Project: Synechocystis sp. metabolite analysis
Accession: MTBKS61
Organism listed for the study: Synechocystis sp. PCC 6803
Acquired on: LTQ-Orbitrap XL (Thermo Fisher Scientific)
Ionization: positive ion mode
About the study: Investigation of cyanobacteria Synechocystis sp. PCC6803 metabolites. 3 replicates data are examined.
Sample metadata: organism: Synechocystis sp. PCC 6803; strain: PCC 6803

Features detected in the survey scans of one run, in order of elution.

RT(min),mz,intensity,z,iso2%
15.93,513.0591,7.2e4,-,-
15.93,676.8644,5.3e4,-,-
15.93,263.0873,4.5e4,-,-
15.93,235.1744,4.2e4,-,-
15.93,216.9226,4.2e4,-,-
15.93,1192.6693,4.0e4,-,-
15.93,606.1265,3.7e4,-,-
15.99,263.1236,5.1e4,-,-
15.99,563.1660,4.4e4,-,-
15.99,874.3773,4.1e4,-,-
16.04,244.0927,1.9e5,1,-
16.04,1109.6623,7.2e4,-,-
16.04,240.9248,4.6e4,-,-
16.04,214.9691,4.0e4,-,-
16.10,293.0719,1.4e5,-,-
16.10,315.0538,6.9e4,-,-
16.10,383.0410,6.5e4,-,-
16.10,235.1749,5.7e4,-,-
16.10,451.0286,4.5e4,-,-
16.10,867.3933,4.4e4,-,-
16.10,252.0511,3.7e4,-,-
16.10,1123.6237,3.6e4,1,-
16.10,519.0162,3.3e4,-,-
16.15,271.0900,9.2e4,-,-
16.15,900.3842,8.3e4,-,-
16.15,274.9902,6.6e4,-,-
16.15,410.1589,4.5e4,-,-
16.15,331.0276,3.5e4,-,-
16.15,309.0458,3.3e4,-,-
16.21,337.0405,5.4e4,-,-
16.21,892.3763,3.9e4,-,-
16.27,259.0276,1.4e5,-,-
16.27,327.0150,1.3e5,-,-
16.27,395.0024,8.6e4,-,-
16.27,462.9898,7.2e4,-,-
16.27,410.9764,4.9e4,-,-
16.27,530.9773,4.8e4,-,-
16.27,478.9638,4.2e4,-,-
16.27,546.9514,4.0e4,-,-
16.32,207.0142,9.5e4,-,-
16.32,342.9889,5.8e4,-,-
16.32,275.0015,5.6e4,-,-
16.32,310.9987,4.0e4,-,-
16.32,169.0583,3.3e4,-,-
16.38,285.9885,2.6e5,-,-
16.38,218.0011,2.3e5,-,-
16.38,301.9624,1.4e5,-,-
16.38,353.9759,1.1e5,-,-
16.38,421.9632,9.3e4,-,-
16.38,489.9507,7.8e4,-,-
16.38,437.9371,7.0e4,-,-
16.38,1249.5058,5.9e4,1,-
16.38,505.9245,5.2e4,-,-
16.38,318.0646,4.5e4,-,-
16.38,1527.1276,4.5e4,-,-
16.38,1080.8857,3.8e4,-,-
16.38,573.9121,3.7e4,-,-
16.38,557.9382,3.6e4,-,-
16.38,359.9418,3.6e4,-,-
16.38,1425.4428,3.4e4,-,-
16.43,165.9877,2.0e5,-,-
16.43,476.1608,1.4e5,1,-
16.43,233.9751,8.1e4,-,-
16.43,369.9498,7.6e4,-,-
16.43,453.1213,7.5e4,-,-
16.43,269.9725,7.2e4,-,-
16.43,277.0382,5.5e4,-,-
16.43,1057.8410,5.2e4,-,-
16.43,235.1858,5.2e4,-,-
16.43,881.3851,4.5e4,-,-
16.43,995.4707,3.7e4,-,-
16.49,562.1625,1.7e5,-,-
16.49,166.0532,1.6e5,-,-
16.49,1058.3426,1.3e5,1,-
16.49,1058.0921,1.1e5,2,-
16.54,334.1243,6.2e4,-,-
16.54,1526.7937,6.2e4,-,-
16.54,1146.7538,3.6e4,-,-
16.54,590.1240,3.6e4,-,-
16.54,410.1224,3.5e4,-,-
16.60,1410.1190,1.0e5,3,-
16.60,1526.4600,9.7e4,-,-
16.60,829.8939,8.7e4,-,-
16.60,388.1447,6.2e4,-,-
16.60,384.0623,5.1e4,-,-
16.60,1080.2176,3.5e4,-,-
16.65,192.0516,1.2e5,-,-
16.65,1058.8436,7.1e4,-,-
16.65,665.1896,6.7e4,-,-
16.65,433.0926,4.9e4,-,-
16.65,239.1059,3.7e4,-,-
16.65,436.1382,3.7e4,-,-
16.65,859.4034,3.5e4,-,-
16.70,306.1294,2.2e5,1,-
16.76,810.9441,3.6e4,-,-
16.81,642.0667,1.9e5,1,-
16.81,694.0803,1.7e5,1,-
16.81,346.0272,1.6e5,-,-
16.81,702.0878,1.3e5,1,-
16.81,762.0677,1.1e5,-,-
16.81,710.0543,1.0e5,1,-
16.81,830.0551,6.5e4,-,-
16.81,340.0192,6.5e4,-,-
16.81,362.0011,5.1e4,-,-
16.81,861.2035,5.0e4,-,-
16.81,846.0292,4.7e4,-,-
16.81,718.0620,4.5e4,-,-
16.81,914.0165,3.9e4,-,-
16.81,1179.2255,3.6e4,-,-
16.81,905.1676,3.6e4,-,-
16.81,658.0406,3.5e4,-,-
16.81,898.0426,3.4e4,-,-
16.86,1141.2694,2.3e5,1,15
16.86,204.0866,2.3e5,-,-
16.86,1163.2512,1.1e5,1,-
16.86,307.5366,9.1e4,2,-
16.86,778.0418,7.8e4,-,-
16.86,302.0634,7.2e4,-,-
16.86,724.0698,6.8e4,-,-
16.86,1185.2330,5.8e4,-,-
16.86,1101.4773,5.4e4,2,-
16.86,1157.2431,5.4e4,-,-
16.92,692.2005,1.9e5,1,-
16.92,658.1239,9.5e4,1,-
16.92,177.0246,8.5e4,-,-
16.92,930.2585,6.1e4,1,-
16.92,1168.4207,6.1e4,1,-
16.92,883.1854,6.0e4,1,-
16.92,839.7168,6.0e4,2,-
16.92,1272.5345,4.5e4,1,-
16.92,547.9352,3.3e4,-,-
16.96,1089.9850,2.0e5,2,-
16.96,299.5505,1.3e5,-,-
16.96,1294.5165,1.1e5,1,27
16.96,370.0992,8.4e4,-,-
16.96,1112.4686,4.4e4,-,-
16.96,605.2048,4.3e4,-,-
16.96,736.1642,3.9e4,-,-
16.96,740.0438,3.4e4,-,-
17.01,560.1305,8.1e4,-,-
17.01,542.1366,7.8e4,-,-
17.01,1100.9761,5.9e4,-,-
17.01,553.5954,5.8e4,-,-
17.01,235.1756,5.4e4,-,-
17.01,151.0352,3.7e4,-,-
17.01,551.3514,3.4e4,-,-
17.07,262.1032,1.1e5,-,-
17.07,332.0174,6.9e4,-,-
17.07,820.1770,6.1e4,-,-
17.07,292.1138,6.0e4,-,-
17.07,291.5617,6.0e4,-,-
17.07,289.0058,4.4e4,-,-
17.07,891.1578,4.0e4,-,-
17.07,864.1407,3.6e4,-,-
17.12,396.1433,9.3e4,-,-
17.12,801.1887,8.4e4,1,-
17.12,304.0281,8.1e4,-,-
17.12,424.0289,6.6e4,-,-
17.12,159.0723,5.1e4,-,-
17.12,612.2894,4.0e4,-,-
17.12,225.0158,3.5e4,-,-
17.12,1428.7777,3.3e4,-,-
17.17,395.1624,2.1e5,-,-
17.17,236.0407,2.0e5,-,-
17.17,373.1805,1.8e5,-,-
17.17,757.2247,1.8e5,1,-
17.17,779.2067,1.6e5,1,-
17.17,897.9627,1.5e5,2,-
17.17,417.1443,1.4e5,-,-
17.17,356.0415,1.3e5,-,-
17.17,176.0972,8.0e4,-,-
17.17,784.3765,7.9e4,1,-
17.17,1191.3262,7.9e4,-,-
17.17,176.0940,7.7e4,-,-
17.17,477.1592,7.3e4,-,-
17.17,310.0354,6.8e4,-,-
17.17,176.1137,6.7e4,-,-
17.17,176.0924,6.0e4,-,-
17.17,1294.3833,5.6e4,-,-
17.17,372.0154,5.4e4,-,-
17.17,176.1123,5.4e4,-,-
17.17,976.2840,5.0e4,-,-
17.17,1400.7816,4.8e4,-,-
17.17,795.1811,4.6e4,-,-
17.17,499.1410,4.5e4,-,-
17.17,954.3029,4.3e4,-,-
17.17,340.0254,4.3e4,-,-
17.17,561.1390,4.1e4,-,-
17.17,817.1626,4.1e4,-,-
17.17,411.1362,4.1e4,-,-
17.17,1784.4805,3.8e4,2,-
17.17,574.1292,3.7e4,-,-
17.17,199.0819,3.4e4,-,-
17.17,176.1174,3.4e4,-,-
17.17,245.0420,3.3e4,-,-
17.17,276.1188,3.3e4,-,-
17.22,176.1071,2.3e5,-,-
17.22,288.0542,2.0e5,-,-
17.22,1421.4513,1.5e5,1,-
17.22,176.1107,1.1e5,-,-
